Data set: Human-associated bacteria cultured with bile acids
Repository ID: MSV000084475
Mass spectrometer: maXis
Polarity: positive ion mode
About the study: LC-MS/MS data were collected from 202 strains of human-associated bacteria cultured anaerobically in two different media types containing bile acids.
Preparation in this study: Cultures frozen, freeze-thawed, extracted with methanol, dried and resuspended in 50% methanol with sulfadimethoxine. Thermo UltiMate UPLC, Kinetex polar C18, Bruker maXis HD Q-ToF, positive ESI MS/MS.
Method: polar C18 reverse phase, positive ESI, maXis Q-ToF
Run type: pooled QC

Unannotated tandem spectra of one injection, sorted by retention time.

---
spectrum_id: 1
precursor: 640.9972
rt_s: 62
m_z: [90.9768,335.6595,410.9205,480.7452,487.8696,488.0315,489.3493,490.8824,499.8097,508.8315,517.9971,542.8929,543.7774,544.9035,546.8230,548.8443,572.0382,579.1009,582.0106,602.0319,603.0285,622.0327]
rel_int: [41.3,19.0,19.8,33.3,24.6,36.5,40.5,34.1,25.4,47.6,22.2,26.2,24.6,33.3,21.4,27.0,35.7,29.4,48.4,100.0,71.4,28.6]

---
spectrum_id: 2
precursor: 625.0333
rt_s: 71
m_z: [393.9717,455.9885,475.9958,477.9903,540.0069,558.0172,622.0293,623.0300]
rel_int: [3.6,3.9,3.5,5.5,16.0,4.4,100.0,17.2]

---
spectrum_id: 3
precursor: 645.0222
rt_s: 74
m_z: [148.8938,230.9902,349.0307,358.9126,371.9954,432.8460,465.0708,499.8014,516.7757,520.7534,545.8105,590.7422,602.0245,603.0217,622.0217,624.0324,639.9991]
rel_int: [38.9,23.0,31.8,27.8,23.0,15.9,22.2,31.0,16.7,22.2,25.4,30.2,100.0,28.6,36.5,28.6,34.9]

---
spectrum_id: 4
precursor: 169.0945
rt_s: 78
m_z: [78.9998,84.9582,86.9543,98.0599,102.9645,114.9564,123.0794,126.9535,127.0379,142.9828,158.9646,160.0408]
rel_int: [5.8,100.0,4.6,12.9,4.3,7.9,5.5,8.8,9.9,9.6,6.3,4.3]

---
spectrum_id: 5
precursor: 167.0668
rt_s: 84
m_z: [79.9478,83.0573,84.9583,90.8980,96.0807,96.9580,102.9731,103.0528,107.0626,120.0794,123.0780,125.9835,135.0613,141.1011,148.0893,158.9328,164.9859]
rel_int: [6.3,5.2,100.0,4.5,3.3,6.0,5.0,10.7,4.2,40.8,7.1,4.9,3.9,5.6,5.4,5.4,3.1]

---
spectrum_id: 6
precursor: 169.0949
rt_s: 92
m_z: [84.9596,86.0171,89.9376,99.0035,102.9737,116.9691,126.9614,131.9278,146.0263,148.0150,152.0660]
rel_int: [100.0,17.6,6.3,5.7,8.9,5.7,11.0,4.7,6.9,6.5,16.8]

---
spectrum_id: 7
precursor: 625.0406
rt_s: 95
m_z: [475.9951,477.9919,540.0059,558.0154,622.0286,623.0316]
rel_int: [3.3,4.8,12.4,3.7,100.0,16.1]

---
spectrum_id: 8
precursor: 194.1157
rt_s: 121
m_z: [80.9915,100.9323,100.9689,102.9444,107.0491,116.9592,118.9477,124.9760,131.0056,131.9361,132.0045,134.9450,135.0442,136.0447,146.9725,148.9789,158.9835,167.0190,172.9856,194.1153]
rel_int: [8.0,8.0,8.4,6.7,78.0,7.1,7.4,6.3,7.1,6.9,7.3,8.6,100.0,9.1,15.8,8.6,6.0,8.0,6.3,31.8]

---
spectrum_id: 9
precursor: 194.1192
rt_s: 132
m_z: [78.9843,79.0519,89.9400,92.0510,102.9497,103.9547,105.0689,107.0498,112.1134,113.9381,116.9646,118.0202,118.9226,124.1106,128.9849,135.0443,152.9543,159.9699,162.8974,164.9836,171.0129,194.1188]
rel_int: [3.2,4.4,3.5,5.8,3.2,4.0,3.4,45.8,4.2,3.6,3.2,4.2,3.7,4.5,4.3,100.0,5.9,5.1,3.8,11.9,3.6,7.0]

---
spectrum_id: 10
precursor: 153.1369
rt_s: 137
m_z: [79.0519,81.0571,82.0279,82.0642,84.9612,90.9017,96.0805,98.0623,106.9805,109.0495,113.9447,114.0413,126.0551,129.0254,136.1177,138.1123,153.1377]
rel_int: [8.4,5.5,7.0,6.6,7.5,5.5,15.0,8.1,5.2,6.1,8.4,5.2,5.0,8.1,10.0,5.5,100.0]

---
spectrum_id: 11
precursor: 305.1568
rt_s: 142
m_z: [90.9726,94.0459,99.9849,130.9978,140.8959,141.0215,147.0097,157.0168,162.9117,169.0189,192.9424,193.9945,198.9928,208.9266,210.1588,226.9091,244.9174,256.8800,261.0753,265.7518,278.1086,305.1572]
rel_int: [7.2,9.7,11.1,7.8,6.6,7.6,7.6,8.9,9.9,11.5,9.9,7.8,9.5,11.7,7.0,8.6,7.0,6.8,6.4,8.3,8.0,100.0]

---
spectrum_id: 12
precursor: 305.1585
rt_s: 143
m_z: [80.9491,84.0756,84.9592,96.0654,103.0518,111.0806,114.9149,131.0002,132.0067,149.0156,150.9728,152.9895,195.1125,200.9600,201.0726,215.0257,218.8834,219.9352,225.0600,227.8918,258.9632,305.1592]
rel_int: [9.4,8.7,22.1,7.6,7.6,7.2,7.2,8.3,7.4,8.3,8.3,7.2,8.1,6.7,8.1,8.9,8.9,11.0,8.7,11.6,8.5,100.0]

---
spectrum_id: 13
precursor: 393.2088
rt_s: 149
m_z: [115.0032,125.0984,149.0119,200.9442,214.9471,232.8922,250.9534,258.8432,260.0923,260.9941,266.9174,269.9737,280.9945,286.9247,305.2640,311.9768,314.1995,316.9163,350.8830,355.9217,370.9326,393.2126]
rel_int: [8.2,12.9,12.1,10.5,8.0,11.1,13.1,9.9,8.0,14.0,8.8,9.0,7.8,8.2,10.5,10.5,8.2,11.3,8.0,9.6,9.0,100.0]

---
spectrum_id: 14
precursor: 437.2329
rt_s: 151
m_z: [84.9587,110.0709,173.9855,177.0231,190.9939,228.0016,240.9638,253.9385,275.8872,291.9618,311.8352,325.8497,329.9968,337.8412,347.0753,349.2458,352.8544,357.1414,362.9373,363.0015,433.8499,437.2382]
rel_int: [7.5,10.0,9.8,10.2,9.5,9.1,9.3,9.5,6.2,8.6,7.1,10.2,9.8,11.5,6.4,6.4,7.5,9.5,6.7,7.3,8.2,100.0]

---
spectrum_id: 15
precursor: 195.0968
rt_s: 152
m_z: [92.0562,107.0492,114.9634,120.9075,121.9894,123.0071,124.0003,124.1127,126.0219,135.0433,136.0469,136.9349,137.1030,153.0247,161.0904,164.9880,169.0773,172.9652,174.0499,174.9825,179.0360,180.9303]
rel_int: [11.2,42.9,17.3,9.3,9.0,10.2,11.7,6.6,6.8,100.0,12.0,15.6,8.5,9.8,6.8,8.1,7.1,14.6,14.9,6.1,10.0,7.3]

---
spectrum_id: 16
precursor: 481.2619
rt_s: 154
m_z: [108.9966,162.9964,212.9494,215.2135,227.0667,236.9184,255.9771,286.9539,286.9805,289.0329,292.0600,346.0250,346.9031,351.2784,354.7783,354.8644,368.8546,376.8887,379.1439,388.9479,432.8905,481.2637]
rel_int: [8.3,6.8,7.8,9.1,7.4,8.3,6.8,8.5,15.7,10.5,7.6,7.2,7.6,7.0,7.8,8.3,9.5,7.4,7.0,8.3,12.0,100.0]

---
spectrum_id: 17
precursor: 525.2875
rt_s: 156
m_z: [97.0647,210.9137,213.9432,246.9973,251.9750,258.9129,268.9398,335.9939,337.8854,344.7959,346.3523,349.8812,353.0037,360.8205,381.3693,381.8964,394.9453,406.8856,418.9138,431.5070,449.5394,525.2876]
rel_int: [8.1,8.4,12.3,8.9,11.9,10.6,12.3,11.4,9.1,9.1,12.1,11.6,8.4,11.1,12.3,16.8,8.9,11.9,9.4,10.4,10.6,100.0]

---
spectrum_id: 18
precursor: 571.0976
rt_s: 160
m_z: [279.0885,293.0141,301.0729,302.0755,303.0708]
rel_int: [4.7,13.7,100.0,14.9,5.3]

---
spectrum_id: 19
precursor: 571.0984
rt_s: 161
m_z: [156.0113,204.0430,279.0923,293.0143,301.0733,302.0748,303.0695,363.0120]
rel_int: [3.9,4.4,8.9,14.2,100.0,13.1,4.4,3.5]

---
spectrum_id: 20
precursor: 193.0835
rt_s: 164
m_z: [77.0358,79.0541,87.9055,98.0597,107.0485,108.0444,108.9426,111.0540,118.0704,122.0553,132.9872,135.0439,136.0449,149.0470,149.9506,150.0686,152.9320,156.9787,167.0139,171.9559,176.0527,191.1599]
rel_int: [9.2,5.7,5.4,5.9,56.3,6.7,5.2,8.5,6.4,4.8,7.4,100.0,5.2,8.3,7.1,10.7,6.7,7.1,4.8,8.5,4.8,6.7]

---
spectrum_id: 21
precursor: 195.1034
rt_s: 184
m_z: [91.0512,101.9516,107.0482,108.0533,113.9409,116.9872,120.9582,134.9594,135.0441,137.1044,139.9820,140.9494,141.9568,146.9747,150.0900,152.9618,155.0422,155.0713,160.9097,168.9841,178.9166,185.9072]
rel_int: [8.8,5.8,92.0,13.6,5.2,7.0,7.8,8.2,100.0,6.6,10.0,9.8,10.0,9.8,4.6,9.6,7.8,7.2,6.2,8.2,7.8,8.8]

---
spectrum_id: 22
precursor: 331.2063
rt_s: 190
m_z: [84.0472,123.1179,131.0010,132.9243,135.0645,154.8906,174.9014,179.0095,198.9019,199.9606,212.9255,212.9803,217.9613,231.9215,257.9353,281.9305,285.1063,289.0712,298.0819,326.8044,329.0888,331.2091]
rel_int: [13.6,11.1,10.4,10.1,17.4,12.6,12.1,17.2,12.4,12.4,14.4,13.6,9.3,10.4,10.9,12.4,10.1,15.1,13.1,15.9,9.3,100.0]

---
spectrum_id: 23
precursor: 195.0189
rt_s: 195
m_z: [79.0520,83.9294,91.0541,98.0613,99.0625,107.0485,107.9586,108.0532,116.9298,127.9452,132.9706,135.0445,136.0446,136.9184,137.9599,146.9718,149.0187,149.1060,150.0680,152.9326,154.0704,161.9559]
rel_int: [6.9,5.9,6.5,12.2,7.5,26.6,7.5,7.5,5.7,4.5,7.4,100.0,14.9,6.8,5.1,4.7,6.6,5.4,7.2,4.4,5.1,11.3]

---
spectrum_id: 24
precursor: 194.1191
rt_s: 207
m_z: [77.0387,100.0752,107.0492,124.0007,129.9782,130.9993,133.0617,133.9274,135.0011,135.0435,136.0470,137.0719,149.0115,149.1090,150.9577,152.9637,154.0747,155.0699,158.9606,161.9980,167.0193,169.0301]
rel_int: [5.1,6.3,100.0,4.6,4.6,7.1,6.1,5.5,4.8,72.2,6.6,4.9,7.7,12.3,5.7,6.4,7.1,5.2,4.6,4.9,7.2,7.4]

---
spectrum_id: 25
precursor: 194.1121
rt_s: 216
m_z: [77.0385,79.0531,98.0569,105.0465,107.0486,108.0517,108.9925,109.0500,111.0529,113.9370,113.9637,124.0044,130.9981,135.0432,136.0435,150.9390,152.9350,171.0573,177.9019,184.9232]
rel_int: [5.0,7.1,6.2,4.3,53.4,5.2,7.2,5.2,4.1,3.8,6.2,5.9,4.9,100.0,10.2,5.0,3.8,5.3,5.9,6.0]

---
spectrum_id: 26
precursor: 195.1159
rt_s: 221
m_z: [82.9312,84.9590,93.0707,98.0525,105.0469,107.0506,107.0939,109.0584,114.9706,119.9576,120.0824,125.0369,128.9829,131.0048,132.9686,135.0425,136.0453,147.0231,150.9381,154.0703,167.0207,169.1328]
rel_int: [7.1,13.1,9.7,11.3,9.9,100.0,5.5,6.9,7.7,7.5,10.1,6.9,6.5,6.1,6.9,96.8,17.2,8.1,4.6,7.5,7.1,5.5]

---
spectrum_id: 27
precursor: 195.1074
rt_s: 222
m_z: [76.9269,91.0534,98.9874,99.0862,107.0481,120.9527,125.0370,130.9990,134.9893,135.0440,136.0468,141.9747,152.9301,153.0661,154.0713,156.8720,160.9987,164.0221,176.0506,179.1462,181.0786,182.9922]
rel_int: [6.2,6.1,7.9,5.2,28.1,5.3,4.1,6.0,7.1,100.0,14.8,4.4,5.3,3.3,9.4,3.8,4.6,3.4,5.3,7.0,4.3,4.1]

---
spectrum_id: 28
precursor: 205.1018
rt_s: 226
m_z: [84.9612,91.0536,103.0570,123.0766,127.0515,128.0614,145.0656,153.9683,155.0571,161.1376,166.0785,166.9611,178.0756,179.0874,186.0889,189.0720,190.0779,201.0751,202.0776,203.0527,203.0855,205.0990]
rel_int: [3.8,5.2,5.3,4.0,3.9,5.7,8.8,5.3,6.0,4.2,4.1,4.2,14.1,5.1,3.9,26.5,21.8,4.2,65.5,4.1,68.7,100.0]

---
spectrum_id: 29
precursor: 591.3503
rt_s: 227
m_z: [233.1308,234.1372,278.1906,279.1925,280.1982]
rel_int: [13.3,4.7,100.0,20.0,5.9]

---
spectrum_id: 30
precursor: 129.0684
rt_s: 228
m_z: [105.0446,110.0589,111.9847,129.0669]
rel_int: [36.5,59.5,54.1,100.0]

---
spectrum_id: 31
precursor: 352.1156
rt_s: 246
m_z: [120.9780,140.0671,158.9626,161.0150,179.1013,188.9301,207.9174,210.8763,213.9500,233.9512,241.7759,267.1214,270.9201,277.8951,280.9794,324.0916,329.0063,330.9686,332.9318,334.1043,345.0104,352.1202]
rel_int: [12.6,9.6,8.9,12.8,8.9,13.5,14.5,10.3,12.3,12.3,9.1,9.1,11.8,9.6,10.3,10.6,8.9,15.8,11.8,28.8,9.1,100.0]

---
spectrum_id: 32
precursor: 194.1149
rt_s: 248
m_z: [77.0367,84.9585,98.9776,99.0040,100.0702,107.0487,108.0553,114.9193,115.0571,118.9834,121.0637,122.0832,135.0452,136.0468,139.0851,140.9485,146.8583,154.0714,166.0008,168.9227,190.0321,194.1143]
rel_int: [10.4,7.1,5.6,7.8,6.8,66.7,6.9,11.4,5.1,5.6,7.4,7.8,100.0,16.5,8.1,5.9,4.9,6.9,7.6,11.6,6.1,13.5]

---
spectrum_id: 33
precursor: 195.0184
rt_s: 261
m_z: [84.9603,98.0555,107.0483,108.0519,116.9631,116.9973,135.0428,136.0486,137.0771,138.9660,148.0920,169.1012,177.1239,179.9144,187.0289,189.9593]
rel_int: [5.7,6.5,43.8,7.8,4.7,7.9,100.0,12.9,4.4,6.6,7.0,4.7,5.2,5.7,11.7,5.8]

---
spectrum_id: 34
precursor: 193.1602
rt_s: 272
m_z: [86.9516,86.9749,95.0459,98.9817,107.0483,114.9500,123.0863,125.0833,135.0432,136.0488,149.1032,154.9943,179.1121,187.0220]
rel_int: [7.0,7.6,8.3,11.7,31.1,13.9,5.0,7.2,100.0,7.6,8.7,6.5,8.0,5.7]

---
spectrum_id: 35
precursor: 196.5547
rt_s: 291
m_z: [86.0974,91.0533,98.0630,98.9861,107.0483,107.0850,111.0929,118.0199,128.0205,130.9946,135.0440,135.0848,143.0073,154.0724,156.9605,170.9585,174.9722,179.9265,183.9127,186.9263]
rel_int: [42.4,39.1,60.9,56.5,53.3,29.3,34.8,55.4,25.0,42.4,100.0,31.5,37.0,40.2,41.3,47.8,88.0,42.4,43.5,53.3]

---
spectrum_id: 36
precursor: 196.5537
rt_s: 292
m_z: [88.9896,98.0580,98.9743,107.0533,108.0548,110.0927,112.9893,123.0494,126.9701,133.0731,135.0430,141.0792,152.9991,154.9648,155.9643,182.0760,183.0696,184.1102,192.9813,194.0918,194.1283,194.9093]
rel_int: [21.1,74.4,18.4,39.5,24.3,21.7,20.4,36.8,16.4,25.7,100.0,28.3,24.3,31.6,30.9,30.3,19.7,54.0,25.7,25.0,32.9,34.9]

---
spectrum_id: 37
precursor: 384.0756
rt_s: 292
m_z: [83.0581,84.9587,140.0688,186.9210,195.0477,212.1072,280.9861,281.0712,292.0919,298.0775,310.0779,314.8901,316.0883,322.1022,323.1072,328.0825,329.0928,334.0984,346.0935,347.0998,364.1015,384.0715]
rel_int: [10.7,11.6,9.4,10.0,11.8,10.0,10.0,14.0,20.5,12.4,21.4,10.3,37.8,100.0,13.8,28.4,15.3,17.5,21.8,18.6,24.7,70.5]

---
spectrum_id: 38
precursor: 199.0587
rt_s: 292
m_z: [83.9764,88.9880,96.0778,106.9960,110.0807,111.0810,115.9568,124.1124,150.9801,151.0689,153.0731,155.1184,159.9791,174.9696,176.9089,176.9809,177.9776,184.1121,193.0176,197.1294]
rel_int: [39.2,47.3,44.6,100.0,36.5,59.5,63.5,60.8,31.1,68.9,66.2,66.2,50.0,54.1,59.5,37.8,54.1,56.7,54.1,63.5]

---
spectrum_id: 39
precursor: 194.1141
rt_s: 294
m_z: [77.0383,84.9602,96.0494,107.0492,108.9601,135.0438,137.0536,140.9636,149.8942,156.9599,165.0813]
rel_int: [9.6,13.2,5.1,80.7,8.4,100.0,10.2,6.3,7.1,8.1,13.5]

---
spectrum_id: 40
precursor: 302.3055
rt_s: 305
m_z: [88.0742,102.0898,106.0867,110.0742,110.9610,118.0811,150.9980,162.9191,184.0523,209.0762,214.9070,220.9494,240.2622,242.8937,243.1683,254.9328,260.9375,265.1053,268.0960,284.2979,285.2931,302.3076]
rel_int: [5.9,4.3,7.4,4.3,4.0,7.8,3.6,5.7,6.0,4.4,6.0,5.7,3.9,7.5,4.2,6.2,4.1,4.0,7.7,11.8,9.0,100.0]

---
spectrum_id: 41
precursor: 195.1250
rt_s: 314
m_z: [84.9613,107.0493,109.1060,130.0689,135.0441,136.0468,137.0485,138.9391,140.9506,162.9177,174.9702,195.1263]
rel_int: [8.4,99.6,11.0,9.5,100.0,21.9,4.7,11.4,9.0,7.7,5.8,8.4]

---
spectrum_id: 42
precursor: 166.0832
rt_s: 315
m_z: [83.9903,84.9592,86.9564,93.0712,98.0579,102.9730,103.0520,104.0551,109.0270,110.0186,120.0805,122.0760,124.0841,127.0258,137.1124,164.1017]
rel_int: [11.9,100.0,6.5,6.1,9.3,14.3,19.3,8.9,5.6,5.7,10.9,6.1,6.9,8.3,10.0,4.1]

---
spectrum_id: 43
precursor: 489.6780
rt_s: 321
m_z: [268.0968,314.0861,319.0981,328.1017,329.1065,333.1129,334.1143,342.1175,343.1198,489.6781]
rel_int: [10.1,11.0,7.5,29.4,3.2,37.1,3.3,100.0,10.7,13.1]

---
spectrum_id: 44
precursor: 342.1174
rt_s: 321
m_z: [212.1109,240.0675,258.0742,260.0352,263.7621,268.0971,269.1036,270.1012,276.0852,286.1061,305.0831,313.0698,314.0852,316.0894,319.0960,328.0999,333.1173,333.2706,335.1043,339.1242,340.1322,342.1179]
rel_int: [6.0,4.4,5.3,6.0,4.4,100.0,16.0,6.9,6.0,7.1,11.3,7.2,36.2,8.8,12.0,56.2,18.4,4.2,8.5,4.8,8.5,50.1]

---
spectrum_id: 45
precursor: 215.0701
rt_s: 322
m_z: [82.9820,83.0469,84.9605,84.9957,103.0078,121.0160,125.9797,128.0659,139.0287,141.1451,159.0363,172.0339,174.9705,184.1122,185.1128,190.0519,194.1500,196.2139,204.0681,206.0683,211.7725,212.1069]
rel_int: [23.8,9.5,20.3,73.9,8.4,31.3,8.4,9.1,11.2,15.8,8.4,9.1,8.9,42.3,15.8,27.0,9.9,8.9,9.5,14.0,9.9,100.0]

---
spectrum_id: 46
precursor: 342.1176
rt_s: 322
m_z: [212.1096,242.1139,268.0965,269.0987,286.1070,298.0726,305.0817,314.0890,315.0905,316.0795,319.0980,320.0920,328.0999,329.1038,330.0948,333.1154,334.0929,335.0968,340.1275,342.1165]
rel_int: [6.4,4.6,100.0,16.5,7.3,5.9,6.1,22.3,3.8,3.1,10.4,3.2,20.0,6.8,4.2,20.2,8.0,3.8,4.7,37.2]

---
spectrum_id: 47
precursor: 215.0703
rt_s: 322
m_z: [84.9561,84.9965,103.0071,104.0082,112.9229,116.9958,122.9741,135.0062,139.0255,140.0512,143.9897,149.9940,172.0369,177.0480,181.0437,184.1123,190.0506,195.0596,197.0590,204.0641,212.1085,213.1088]
rel_int: [14.9,63.2,100.0,13.6,20.6,13.0,13.3,16.2,31.4,17.1,15.6,15.2,14.3,17.5,28.9,58.4,24.8,16.2,18.4,19.7,89.5,27.9]

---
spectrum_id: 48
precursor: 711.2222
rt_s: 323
m_z: [336.1213,337.1222,398.0913,399.0945,416.1023,417.1040]
rel_int: [11.5,4.2,64.5,14.5,100.0,23.5]

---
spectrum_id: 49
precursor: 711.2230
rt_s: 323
m_z: [336.1223,337.1230,388.0689,398.0923,399.0953,416.1017,417.1058,418.1064]
rel_int: [15.8,4.6,3.4,61.9,12.2,100.0,18.0,3.5]

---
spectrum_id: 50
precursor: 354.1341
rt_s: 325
m_z: [212.1074,258.0780,268.0968,269.1010,276.0916,280.0659,286.1051,294.1012,298.0729,305.0793,314.0847,316.0863,319.0979,328.1016,333.1130,334.0988,335.0999,342.1184]
rel_int: [6.5,3.4,100.0,18.4,8.8,7.3,5.2,6.1,10.1,4.7,21.7,16.3,7.3,21.7,8.7,22.7,4.3,20.1]

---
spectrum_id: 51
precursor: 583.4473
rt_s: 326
m_z: [186.2231,270.3159,271.3189,334.3785,336.1239,337.1241,416.1001]
rel_int: [6.5,100.0,26.8,3.1,14.7,5.0,3.3]

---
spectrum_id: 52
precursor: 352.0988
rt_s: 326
m_z: [212.1044,258.0837,268.0970,269.0999,270.1019,276.0955,280.0698,286.1067,294.1031,295.1082,298.0741,299.0721,305.0751,314.0880,316.0865,319.0972,328.1041,333.1199,334.0955,335.0999,342.0673,342.1190]
rel_int: [8.9,9.3,100.0,15.6,4.0,14.8,7.5,10.2,11.8,4.6,7.7,3.7,4.3,25.1,26.2,8.5,32.1,7.1,30.3,4.1,7.5,23.5]

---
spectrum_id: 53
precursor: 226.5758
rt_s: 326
m_z: [93.0664,101.9463,103.0063,105.9362,111.0456,116.9646,118.9425,125.0811,126.9694,134.9934,181.0618,191.0305,191.9386,194.9859,199.0385,204.0654,212.1030,214.0481,215.0731]
rel_int: [34.2,55.9,42.3,36.9,30.6,54.1,41.4,52.2,23.4,29.7,39.6,23.4,35.1,30.6,40.6,100.0,28.8,56.7,41.4]

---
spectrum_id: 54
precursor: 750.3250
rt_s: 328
m_z: [90.9780,255.0261,265.1039,291.9469,298.8728,336.1209,337.1219,338.0980,339.1202,360.9137,410.8902,437.1939,446.8239,478.8617,481.2620,494.8658,496.8284,532.8412,570.7296,664.9867,666.9232,703.3381]
rel_int: [7.8,5.5,5.9,6.5,5.6,100.0,10.5,6.4,6.4,6.2,7.0,23.4,6.1,6.1,6.4,5.6,7.6,6.1,9.8,9.8,5.5,6.7]

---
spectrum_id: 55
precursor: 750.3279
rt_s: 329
m_z: [267.1027,283.1115,336.1208,337.1226,338.1322,437.1937,438.1926,494.8172]
rel_int: [3.1,3.1,100.0,15.2,5.3,19.0,5.9,3.1]

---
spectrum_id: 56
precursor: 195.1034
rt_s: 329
m_z: [86.0564,91.0532,97.0860,98.0641,103.0040,107.0497,108.0693,121.0279,135.0437,136.0509,137.0288,137.0846,156.0663,174.9698,175.0864,176.9339,182.0847]
rel_int: [3.6,5.4,4.8,7.6,3.8,16.6,4.5,28.2,100.0,7.6,3.4,10.4,3.5,3.9,6.8,3.6,4.4]

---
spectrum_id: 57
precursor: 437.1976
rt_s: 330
m_z: [133.0983,155.0795,185.0425,205.0603,241.0262,256.0765,267.9216,268.0237,296.9901,303.1211,314.8875,336.1320,337.1255,344.0067,363.0000,364.1041,365.8746,370.0545,398.0982,416.0940,417.1156,437.1959]
rel_int: [7.9,5.8,9.0,9.7,4.9,5.6,7.9,4.7,11.2,9.4,5.6,7.3,7.9,6.2,4.7,5.4,7.9,9.9,11.2,7.3,7.1,100.0]

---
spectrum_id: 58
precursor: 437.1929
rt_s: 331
m_z: [100.9473,120.0821,121.0620,131.9724,142.9353,144.9801,202.9196,224.9225,268.1194,305.1420,306.9584,334.1052,335.6724,336.1216,354.9200,358.0428,362.8657,370.0614,380.2065,388.0687,416.1006,437.1924]
rel_int: [6.4,6.2,7.3,5.5,7.4,9.3,7.8,7.9,6.9,5.5,5.9,10.0,6.7,7.4,5.7,13.5,5.7,6.2,5.9,5.0,13.8,100.0]

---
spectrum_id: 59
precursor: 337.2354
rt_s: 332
m_z: [109.0907,123.0843,130.9941,134.0141,135.0254,212.9957,250.9344,254.1348,260.9572,268.9832,276.8953,294.8975,308.0906,309.0869,310.0844,310.9168,313.9477,335.0622,335.1063]
rel_int: [4.8,5.9,6.4,5.9,6.6,4.3,4.1,8.6,6.3,4.5,4.4,5.3,100.0,6.8,4.9,7.7,5.3,4.9,4.8]

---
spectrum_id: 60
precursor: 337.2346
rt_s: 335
m_z: [80.9464,95.0852,135.1184,140.0224,197.8963,200.9548,202.0874,220.9668,223.0316,229.0957,232.9636,256.8967,261.0814,270.9606,296.1393,298.8511,308.0914,309.0989,310.0943,313.1064,331.1827,337.2343]
rel_int: [12.1,15.7,11.2,12.5,13.8,14.8,10.8,10.5,15.7,16.4,10.2,10.8,12.1,19.4,12.1,13.4,100.0,10.5,10.8,16.4,12.1,28.9]

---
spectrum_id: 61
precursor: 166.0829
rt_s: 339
m_z: [84.9592,91.0521,97.9916,102.9732,120.0790,121.0836,124.0896,125.0811,133.0145,149.0004]
rel_int: [100.0,11.7,11.0,4.8,11.5,16.6,10.3,10.3,11.0,9.2]

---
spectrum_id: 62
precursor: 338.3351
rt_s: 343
m_z: [83.0834,93.0696,109.0999,162.9211,163.0057,167.0119,179.0871,187.0291,194.8553,195.1099,201.0490,230.8264,232.9198,250.0952,262.9268,289.1009,297.0067,308.0886,309.0842,311.0913,321.8973,336.1190]
rel_int: [7.7,5.7,7.7,6.4,5.2,5.7,5.4,5.5,5.5,6.5,5.5,5.4,7.6,7.0,6.9,5.5,13.1,5.9,5.4,8.6,10.1,100.0]

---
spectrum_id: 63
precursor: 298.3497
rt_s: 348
m_z: [76.9224,110.1084,133.0633,147.0902,147.1194,151.1111,158.9281,178.9205,186.2218,187.2255,190.0959,194.9368,207.9790,214.2548,226.8971,229.0779,232.1095,232.9749,247.1133,262.9602,268.0911,298.3485]
rel_int: [10.6,11.9,8.7,7.4,6.9,8.9,11.1,10.4,94.8,20.0,10.4,7.7,4.9,6.7,9.2,8.7,13.1,5.7,17.1,10.2,9.4,100.0]
